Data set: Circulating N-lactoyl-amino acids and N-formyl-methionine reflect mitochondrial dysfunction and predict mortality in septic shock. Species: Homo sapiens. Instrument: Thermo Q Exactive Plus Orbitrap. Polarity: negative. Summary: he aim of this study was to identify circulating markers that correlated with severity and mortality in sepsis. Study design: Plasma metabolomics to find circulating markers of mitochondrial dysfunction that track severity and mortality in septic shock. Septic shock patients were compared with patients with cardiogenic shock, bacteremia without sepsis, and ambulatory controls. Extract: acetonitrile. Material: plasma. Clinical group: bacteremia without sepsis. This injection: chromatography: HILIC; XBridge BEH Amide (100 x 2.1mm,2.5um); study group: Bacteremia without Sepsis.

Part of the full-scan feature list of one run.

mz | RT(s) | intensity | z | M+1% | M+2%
357.083 | 224 | 8.0e5 | 1 | 17 | -
166.018 | 224 | 7.7e5 | 1 | 9 | -
311.071 | 224 | 7.7e5 | - | - | -
124.991 | 225 | 2.0e7 | 1 | 2 | 4
215.073 | 225 | 1.4e7 | 1 | 9 | 1
101.025 | 225 | 8.9e6 | 1 | 5 | 1
218.092 | 225 | 6.9e6 | 1 | 8 | -
104.044 | 225 | 3.6e6 | 1 | 13 | -
89.025 | 225 | 3.4e6 | - | - | -
214.077 | 225 | 3.2e6 | 1 | 4 | 40
92.035 | 225 | 2.3e6 | - | - | -
314.056 | 225 | 1.9e6 | 2 | 25 | -
217.096 | 225 | 1.5e6 | - | - | -
93.997 | 225 | 1.4e6 | - | - | -
255.233 | 225 | 1.2e6 | 1 | 19 | -
107.062 | 225 | 9.3e5 | - | - | -
73.030 | 225 | 8.4e5 | - | - | -
115.040 | 226 | 1.3e6 | - | - | -
464.302 | 228 | 7.8e6 | 1 | 28 | 5
94.925 | 228 | 5.9e6 | - | - | -
194.046 | 228 | 3.8e6 | 1 | 9 | -
233.084 | 228 | 8.5e5 | - | - | -
216.981 | 229 | 8.1e5 | - | - | -
368.048 | 230 | 5.1e6 | 2 | 35 | -
225.025 | 230 | 2.7e6 | 1 | 3 | 4
197.808 | 230 | 9.2e5 | - | - | -
134.895 | 231 | 5.1e6 | - | - | -
136.892 | 231 | 1.6e6 | - | - | -
96.922 | 231 | 1.1e6 | - | - | -
208.935 | 231 | 1.0e6 | - | - | -
92.928 | 232 | 9.2e6 | - | - | -
94.925 | 232 | 6.3e6 | - | - | -
246.992 | 232 | 2.8e6 | 1 | 8 | 4
300.058 | 234 | 1.1e6 | 2 | 29 | -
117.056 | 235 | 2.3e6 | 1 | 5 | -
373.114 | 235 | 2.2e6 | 1 | 16 | -
241.027 | 235 | 1.1e6 | 2 | 25 | -
315.042 | 235 | 7.8e5 | 1 | 11 | -
197.808 | 236 | 3.2e6 | - | - | -
195.811 | 236 | 2.5e6 | - | - | -
199.805 | 236 | 1.6e6 | - | - | -
235.073 | 236 | 1.0e6 | - | - | -
129.019 | 238 | 1.8e6 | 1 | 5 | -
461.182 | 241 | 1.7e6 | 1 | 25 | -
300.040 | 241 | 1.1e6 | 1 | 7 | -
82.954 | 243 | 2.1e6 | - | - | -
203.083 | 244 | 1.2e7 | 1 | 11 | -
165.019 | 244 | 1.5e6 | 1 | 8 | -
111.020 | 244 | 1.0e6 | - | - | -
155.010 | 244 | 9.5e5 | 1 | 14 | -
349.017 | 245 | 2.1e6 | - | - | -
264.089 | 246 | 1.6e6 | - | - | -
105.046 | 246 | 1.3e6 | - | - | -
260.082 | 246 | 9.3e5 | - | - | -
171.027 | 246 | 7.7e5 | - | - | -
89.025 | 247 | 6.5e8 | 1 | 3 | 1
92.035 | 247 | 3.6e8 | 1 | 0 | 1
164.072 | 247 | 4.4e7 | 1 | 10 | -
187.042 | 247 | 3.7e7 | 1 | 7 | 1
199.038 | 247 | 1.3e7 | 1 | 6 | 30
186.046 | 247 | 8.9e6 | 1 | 9 | 27
223.082 | 247 | 5.9e6 | 1 | 12 | 2
261.079 | 247 | 3.6e6 | 1 | 11 | -
87.009 | 247 | 2.3e6 | - | - | -
204.048 | 247 | 1.4e6 | - | - | -
163.061 | 247 | 1.4e6 | 1 | 18 | 12
253.093 | 247 | 1.2e6 | - | - | -
182.066 | 247 | 1.2e6 | - | - | -
179.056 | 247 | 1.1e6 | - | - | -
147.045 | 247 | 1.1e6 | 1 | 10 | -
71.014 | 247 | 8.6e5 | - | - | -
215.033 | 247 | 8.6e5 | - | - | -
190.052 | 249 | 3.6e7 | 1 | 3 | 1
189.056 | 249 | 9.1e6 | 1 | 5 | 12
193.062 | 249 | 8.7e6 | - | - | -
221.012 | 249 | 2.6e6 | 1 | 6 | -
224.022 | 249 | 2.4e6 | - | - | -
192.066 | 249 | 2.0e6 | 1 | 11 | -
357.067 | 249 | 1.3e6 | 1 | 11 | -
90.019 | 249 | 1.0e6 | - | - | -
115.020 | 249 | 8.2e5 | - | - | -
103.040 | 250 | 5.7e7 | 1 | 4 | -
204.068 | 250 | 2.5e6 | - | - | -
200.061 | 250 | 1.3e6 | - | - | -
117.056 | 250 | 9.2e5 | - | - | -
288.986 | 250 | 8.2e5 | - | - | -
201.058 | 251 | 4.7e6 | 1 | 7 | 29
189.041 | 254 | 3.1e7 | 1 | 8 | 1
197.808 | 254 | 6.0e6 | - | - | -
195.811 | 254 | 4.7e6 | - | - | -
199.805 | 254 | 3.0e6 | - | - | -
129.019 | 254 | 8.5e5 | - | - | -
130.087 | 256 | 7.5e7 | 1 | 7 | -
103.040 | 256 | 2.7e7 | 1 | 7 | -
73.030 | 256 | 2.2e6 | 1 | 3 | -
269.055 | 257 | 1.7e6 | 1 | 10 | 32
82.954 | 257 | 1.4e6 | - | - | -
130.051 | 258 | 5.5e6 | 1 | 6 | -
88.041 | 258 | 1.5e6 | - | - | -
253.108 | 258 | 1.4e6 | 1 | 13 | -
135.068 | 258 | 1.3e6 | - | - | -
83.025 | 258 | 9.2e5 | - | - | -
243.062 | 259 | 1.1e7 | 1 | 10 | 1
89.025 | 262 | 3.7e7 | - | - | -
183.016 | 262 | 1.4e7 | 1 | 5 | -
218.103 | 262 | 1.2e7 | 1 | 10 | 1
254.080 | 262 | 1.6e6 | 1 | 9 | 29
165.005 | 263 | 1.0e6 | 1 | 6 | -
119.035 | 265 | 1.3e7 | 1 | 4 | 1
149.046 | 265 | 3.1e6 | 1 | 5 | -
130.087 | 267 | 3.9e7 | 1 | 0 | -
131.091 | 267 | 2.5e6 | 1 | 3 | -
128.072 | 268 | 3.9e6 | 1 | 6 | -
92.928 | 268 | 1.4e6 | - | - | -
160.062 | 270 | 4.5e6 | 1 | 7 | -
256.060 | 271 | 7.7e6 | 1 | 8 | 32
144.067 | 271 | 2.4e6 | 1 | 6 | -
187.038 | 271 | 1.5e6 | 1 | 5 | 33
151.061 | 271 | 1.4e6 | 1 | 6 | -
116.035 | 273 | 2.9e6 | 1 | 4 | -
130.051 | 273 | 1.2e6 | 1 | 6 | -
148.044 | 274 | 8.6e6 | - | - | -
75.009 | 274 | 1.8e6 | 1 | 2 | 3
144.030 | 276 | 2.5e6 | 1 | 6 | -
126.020 | 276 | 1.6e6 | 1 | 6 | -
283.167 | 277 | 2.7e6 | 1 | 14 | 1
255.088 | 277 | 1.6e6 | 1 | 14 | -
151.007 | 279 | 1.1e6 | 1 | 5 | 5
328.107 | 279 | 1.0e6 | 1 | 12 | -
176.093 | 280 | 4.1e6 | 1 | 8 | 1
311.666 | 285 | 8.8e5 | 2 | 38 | -
85.005 | 285 | 8.4e5 | - | - | -
180.067 | 287 | 1.2e7 | 1 | 10 | -
165.005 | 287 | 7.5e6 | 1 | 6 | 1
222.135 | 287 | 1.1e6 | 1 | 10 | -
468.171 | 287 | 8.2e5 | 1 | 19 | -
182.032 | 288 | 7.8e7 | 1 | 5 | 1
139.026 | 288 | 1.0e7 | 1 | 4 | -
96.021 | 288 | 2.2e6 | 1 | 4 | -
387.053 | 288 | 1.9e6 | 1 | 9 | -
183.029 | 288 | 1.5e6 | 1 | 4 | -
239.991 | 289 | 8.3e5 | 1 | 6 | 33
116.072 | 293 | 6.3e7 | 1 | 5 | -
199.969 | 293 | 4.1e6 | 1 | 3 | 9
134.895 | 293 | 9.2e5 | - | - | -
329.029 | 293 | 8.7e5 | 1 | 6 | -
128.035 | 294 | 4.1e7 | 1 | 5 | 1
146.046 | 294 | 1.2e7 | 1 | 5 | 1
308.099 | 294 | 3.8e6 | 1 | 13 | 2
92.035 | 294 | 3.4e6 | - | - | -
271.004 | 294 | 2.8e6 | 1 | 4 | 10
249.022 | 294 | 1.0e6 | - | - | -
124.007 | 295 | 3.3e7 | 1 | 2 | 4
359.099 | 295 | 8.0e5 | - | - | -
255.088 | 296 | 2.1e6 | 1 | 13 | -
293.069 | 298 | 7.9e5 | 1 | 13 | -
169.062 | 299 | 1.3e6 | 1 | 9 | -
114.056 | 301 | 2.7e7 | 1 | 5 | -
180.034 | 301 | 5.4e6 | 1 | 6 | -
128.072 | 301 | 3.2e6 | 1 | 7 | -
360.097 | 301 | 2.2e6 | 1 | 10 | 4
366.118 | 301 | 1.1e6 | - | - | -
92.035 | 302 | 1.4e7 | - | - | -
105.019 | 302 | 1.4e7 | 1 | 3 | 1
141.017 | 302 | 9.2e6 | 1 | 5 | 1
71.014 | 302 | 8.1e6 | - | - | -
131.035 | 302 | 2.3e6 | - | - | -
136.052 | 302 | 1.3e6 | - | - | -
308.135 | 302 | 1.2e6 | - | - | -
90.019 | 302 | 1.2e6 | - | - | -
163.025 | 302 | 1.2e6 | - | - | -
285.083 | 302 | 1.1e6 | 1 | 8 | -
196.059 | 302 | 1.1e6 | - | - | -
103.004 | 302 | 9.3e5 | - | - | -
82.954 | 302 | 8.5e5 | - | - | -
314.155 | 302 | 8.2e5 | - | - | -
89.025 | 303 | 3.5e7 | - | - | -
294.120 | 303 | 6.8e6 | 1 | 13 | -
173.093 | 303 | 4.1e6 | 1 | 7 | -
300.140 | 303 | 4.0e6 | 1 | 5 | -
242.052 | 303 | 1.4e6 | 1 | 7 | -
184.098 | 303 | 1.2e6 | 1 | 11 | -
389.109 | 303 | 9.1e5 | 1 | 18 | -
103.040 | 303 | 9.0e5 | - | - | -
353.157 | 303 | 8.3e5 | - | - | -
215.033 | 305 | 1.5e8 | 1 | 7 | 33
221.053 | 305 | 9.5e7 | - | - | -
223.050 | 305 | 3.1e7 | - | - | -
220.050 | 305 | 6.1e6 | - | - | -
85.030 | 305 | 4.7e6 | - | - | -
351.141 | 305 | 2.1e6 | 1 | 15 | -
171.078 | 305 | 2.1e6 | 1 | 7 | -
222.047 | 305 | 1.9e6 | - | - | -
217.048 | 305 | 1.3e6 | - | - | -
357.161 | 305 | 1.2e6 | - | - | -
91.031 | 305 | 8.8e5 | - | - | -
74.024 | 306 | 1.8e7 | - | - | -
131.035 | 306 | 6.1e6 | - | - | -
181.072 | 306 | 3.5e6 | 1 | 7 | -
177.040 | 306 | 2.0e6 | 1 | 8 | 28
311.666 | 306 | 1.1e6 | 2 | 39 | -
401.697 | 306 | 1.1e6 | 2 | 46 | -
248.072 | 306 | 9.1e5 | - | - | -
71.014 | 307 | 3.0e7 | - | - | -
132.030 | 307 | 1.2e7 | 1 | 5 | -
299.098 | 307 | 1.4e6 | 1 | 12 | -
305.119 | 307 | 8.9e5 | - | - | -
89.025 | 308 | 6.2e7 | 1 | 3 | 2
119.035 | 308 | 2.6e7 | 1 | 5 | 1
87.009 | 308 | 7.6e6 | 1 | 3 | 3
136.052 | 308 | 4.3e6 | - | - | -
114.020 | 308 | 1.8e6 | - | - | -
173.057 | 308 | 8.0e5 | - | - | -
101.025 | 309 | 3.1e7 | 1 | 4 | 1
149.046 | 309 | 1.4e7 | 1 | 5 | -
311.110 | 309 | 2.4e6 | 1 | 11 | -
155.046 | 309 | 2.4e6 | 1 | 7 | -
131.046 | 309 | 1.8e6 | - | - | -
317.130 | 309 | 1.3e6 | - | - | -
88.041 | 309 | 1.1e6 | - | - | -
179.056 | 310 | 1.2e8 | 1 | 7 | 1
185.076 | 310 | 7.6e7 | 1 | 0 | 1
89.025 | 310 | 6.4e7 | 1 | 3 | 2
113.024 | 310 | 4.5e7 | 1 | 6 | 1
92.035 | 310 | 4.1e7 | - | - | -
118.041 | 310 | 2.9e7 | - | - | -
161.046 | 310 | 2.7e7 | 1 | 7 | 1
74.024 | 310 | 2.4e7 | - | - | -
143.035 | 310 | 2.0e7 | 1 | 6 | 1
105.038 | 310 | 1.8e7 | - | - | -
167.066 | 310 | 1.7e7 | - | - | -
123.048 | 310 | 1.6e7 | - | - | -
239.077 | 310 | 1.5e7 | 1 | 9 | 2
149.055 | 310 | 1.2e7 | - | - | -
245.097 | 310 | 9.6e6 | 1 | 3 | 2
131.035 | 310 | 8.4e6 | 1 | 5 | -
85.030 | 310 | 6.5e6 | 1 | 5 | 15
365.140 | 310 | 5.2e6 | 1 | 7 | 4
184.073 | 310 | 5.0e6 | - | - | -
90.019 | 310 | 4.9e6 | - | - | -
222.062 | 310 | 4.8e6 | - | - | -
359.120 | 310 | 4.3e6 | 1 | 11 | -
228.082 | 310 | 3.5e6 | - | - | -
154.062 | 310 | 3.1e6 | - | - | -
72.993 | 310 | 3.0e6 | - | - | -
100.031 | 310 | 2.3e6 | - | - | -
125.024 | 310 | 2.2e6 | 1 | 11 | -
83.014 | 310 | 1.7e6 | - | - | -
75.009 | 310 | 1.7e6 | - | - | -
411.130 | 310 | 1.6e6 | 1 | 24 | -
310.097 | 310 | 1.6e6 | 1 | 13 | -
117.038 | 310 | 1.5e6 | - | - | -
116.929 | 310 | 1.3e6 | - | - | -
73.030 | 310 | 1.2e6 | - | - | -
72.017 | 310 | 1.2e6 | - | - | -
166.062 | 310 | 9.9e5 | - | - | -
99.009 | 310 | 8.6e5 | - | - | -
148.052 | 310 | 7.9e5 | - | - | -
122.045 | 310 | 7.7e5 | - | - | -
245.078 | 312 | 3.7e6 | 1 | 9 | -
371.160 | 312 | 1.7e6 | - | - | -
75.000 | 312 | 1.3e6 | - | - | -
183.070 | 312 | 7.8e5 | - | - | -
135.030 | 313 | 8.5e7 | 1 | 4 | 1
367.105 | 313 | 8.8e6 | 1 | 14 | 3
136.033 | 313 | 3.7e6 | - | - | -
95.014 | 313 | 3.6e6 | 1 | 6 | -
379.146 | 313 | 2.9e6 | - | - | -
372.130 | 313 | 2.2e6 | - | - | -
221.066 | 313 | 1.3e6 | 1 | 11 | -
315.093 | 313 | 8.5e5 | 1 | 24 | -
373.126 | 314 | 1.0e7 | 1 | 7 | 3
102.056 | 314 | 5.0e6 | 1 | 4 | -
366.109 | 314 | 2.5e6 | - | - | -
125.018 | 315 | 8.7e5 | - | - | -
167.021 | 316 | 1.1e8 | 1 | 6 | 1
278.125 | 316 | 1.7e6 | 1 | 12 | -
284.145 | 316 | 1.0e6 | - | - | -
267.110 | 316 | 9.8e5 | 1 | 10 | -
182.032 | 317 | 1.8e7 | 1 | 5 | 1
166.013 | 317 | 5.0e6 | 1 | 11 | 30
183.016 | 317 | 3.8e6 | 1 | 5 | -
357.032 | 317 | 3.1e6 | - | - | -
139.026 | 317 | 2.3e6 | 1 | 5 | -
249.024 | 317 | 1.2e6 | 1 | 7 | -
154.966 | 317 | 9.2e5 | - | - | -
335.050 | 319 | 3.1e7 | 1 | 10 | 1
165.005 | 319 | 5.3e6 | 1 | 4 | 11
303.058 | 319 | 1.3e6 | - | - | -
181.000 | 319 | 1.1e6 | - | - | -
315.042 | 320 | 4.4e6 | 1 | 10 | -
323.079 | 320 | 3.2e6 | 1 | 12 | -
165.040 | 320 | 2.1e6 | 1 | 4 | -
329.099 | 320 | 1.7e6 | - | - | -
158.003 | 320 | 1.1e6 | 1 | 13 | 12
322.083 | 320 | 8.5e5 | - | - | -
101.061 | 321 | 8.6e5 | - | - | -
149.046 | 322 | 4.5e6 | 1 | 5 | -
553.039 | 322 | 2.1e6 | 1 | 22 | 12
509.049 | 322 | 1.8e6 | 1 | 22 | 14
158.989 | 325 | 6.1e6 | - | - | -
83.025 | 325 | 1.5e6 | - | - | -
142.975 | 325 | 9.8e5 | - | - | -
118.041 | 326 | 1.7e6 | - | - | -
137.996 | 327 | 1.6e6 | - | - | -
392.880 | 328 | 1.0e6 | 1 | 11 | 35
156.991 | 329 | 2.9e8 | 1 | 5 | 8
352.945 | 329 | 2.9e7 | 1 | 8 | 20
254.968 | 329 | 1.5e7 | 1 | 6 | 15
450.922 | 329 | 1.4e7 | 1 | 10 | 28
139.976 | 329 | 5.3e6 | 1 | 4 | 9
548.899 | 329 | 4.8e6 | 1 | 14 | 37
310.935 | 329 | 4.4e6 | 1 | 7 | 22
88.041 | 329 | 4.0e6 | - | - | -
408.911 | 329 | 3.4e6 | 1 | 8 | 30
142.975 | 329 | 2.9e6 | 1 | 6 | 9
646.876 | 329 | 1.8e6 | 1 | 16 | 36
506.888 | 329 | 1.6e6 | 1 | 12 | 44
686.811 | 329 | 1.0e6 | 1 | 18 | 42
212.957 | 329 | 9.2e5 | - | - | -
335.930 | 329 | 8.4e5 | 1 | 13 | 23
91.051 | 332 | 7.1e7 | 1 | 0 | -
384.982 | 332 | 5.3e6 | 1 | 5 | 19
482.959 | 332 | 2.8e6 | 1 | 11 | 27
287.005 | 332 | 2.5e6 | 1 | 5 | 16
158.970 | 332 | 2.0e6 | 1 | 6 | -
156.996 | 332 | 1.9e6 | - | - | -
381.972 | 332 | 1.6e6 | 1 | 14 | 21
580.936 | 332 | 1.2e6 | - | - | -
479.948 | 332 | 9.7e5 | - | - | -
130.051 | 332 | 9.3e5 | - | - | -
189.028 | 333 | 5.4e7 | 1 | 2 | 7
88.041 | 333 | 2.9e7 | 1 | 3 | 6
186.017 | 333 | 1.7e7 | 1 | 5 | 8
221.064 | 333 | 1.6e7 | - | - | -
218.054 | 333 | 1.1e7 | 1 | 3 | 7
215.044 | 333 | 1.6e6 | 1 | 7 | 14
223.062 | 333 | 1.1e6 | - | - | -
417.018 | 333 | 9.5e5 | - | - | -
173.053 | 333 | 8.4e5 | - | - | -
228.039 | 334 | 8.5e6 | 1 | 7 | 8
260.076 | 334 | 2.9e6 | 1 | 3 | 6
156.925 | 334 | 1.1e6 | - | - | -
257.066 | 334 | 9.0e5 | - | - | -
423.993 | 334 | 8.4e5 | - | - | -
88.041 | 335 | 2.7e7 | 1 | 4 | 6
130.062 | 335 | 7.3e6 | 1 | 5 | -
91.059 | 335 | 1.4e6 | - | - | -
231.058 | 335 | 1.2e6 | - | - | -
133.081 | 335 | 1.1e6 | - | - | -
326.016 | 335 | 8.4e5 | - | - | -
114.980 | 336 | 3.1e6 | 1 | 2 | 7
294.903 | 336 | 1.8e6 | - | - | -
137.996 | 336 | 1.8e6 | - | - | -
157.057 | 336 | 9.6e5 | - | - | -
101.061 | 336 | 8.7e5 | - | - | -
113.024 | 338 | 1.7e6 | - | - | -
83.025 | 338 | 1.4e6 | 1 | 3 | -
271.114 | 338 | 1.4e6 | - | - | -
277.134 | 338 | 8.1e5 | - | - | -
216.028 | 339 | 2.5e6 | - | - | -
92.035 | 339 | 2.5e6 | - | - | -
173.093 | 339 | 1.7e6 | 1 | 8 | -
248.065 | 339 | 1.5e6 | - | - | -
298.114 | 340 | 6.0e6 | 1 | 11 | -
220.119 | 340 | 4.2e6 | 1 | 10 | -
229.176 | 340 | 4.1e6 | 1 | 8 | -
195.051 | 340 | 3.7e6 | 1 | 6 | -
304.135 | 340 | 3.4e6 | - | - | -
165.040 | 340 | 2.8e6 | 1 | 5 | -
135.030 | 340 | 2.6e6 | 1 | 4 | 1
146.082 | 340 | 2.2e6 | 1 | 8 | -
275.065 | 340 | 2.1e6 | - | - | -
152.120 | 340 | 1.6e6 | 1 | 6 | -
72.009 | 340 | 9.9e5 | - | - | -
118.051 | 341 | 4.9e7 | 1 | 5 | 1
315.042 | 341 | 2.1e6 | 1 | 11 | -
145.014 | 341 | 1.5e6 | - | - | -
200.054 | 343 | 1.2e7 | 1 | 6 | -
173.053 | 343 | 1.9e6 | - | - | -
238.994 | 343 | 1.8e6 | - | - | -
360.990 | 343 | 9.2e5 | - | - | -
119.017 | 343 | 9.1e5 | - | - | -
170.043 | 343 | 8.0e5 | - | - | -
278.986 | 343 | 7.8e5 | - | - | -
99.007 | 345 | 8.9e6 | - | - | -
403.000 | 345 | 5.1e6 | 1 | 12 | -
320.997 | 345 | 4.7e6 | 1 | 8 | 7
485.003 | 345 | 3.3e6 | 1 | 11 | 7
158.034 | 346 | 7.4e6 | - | - | -
156.028 | 346 | 3.3e6 | 1 | 7 | -
76.032 | 346 | 3.2e6 | - | - | -
567.006 | 346 | 2.3e6 | 1 | 16 | 10
649.010 | 346 | 1.7e6 | - | - | -
240.038 | 346 | 1.4e6 | - | - | -
74.025 | 346 | 1.2e6 | - | - | -
402.037 | 346 | 9.5e5 | - | - | -
140.997 | 346 | 8.4e5 | - | - | -
404.044 | 347 | 2.5e6 | - | - | -
322.041 | 347 | 2.4e6 | 1 | 14 | -
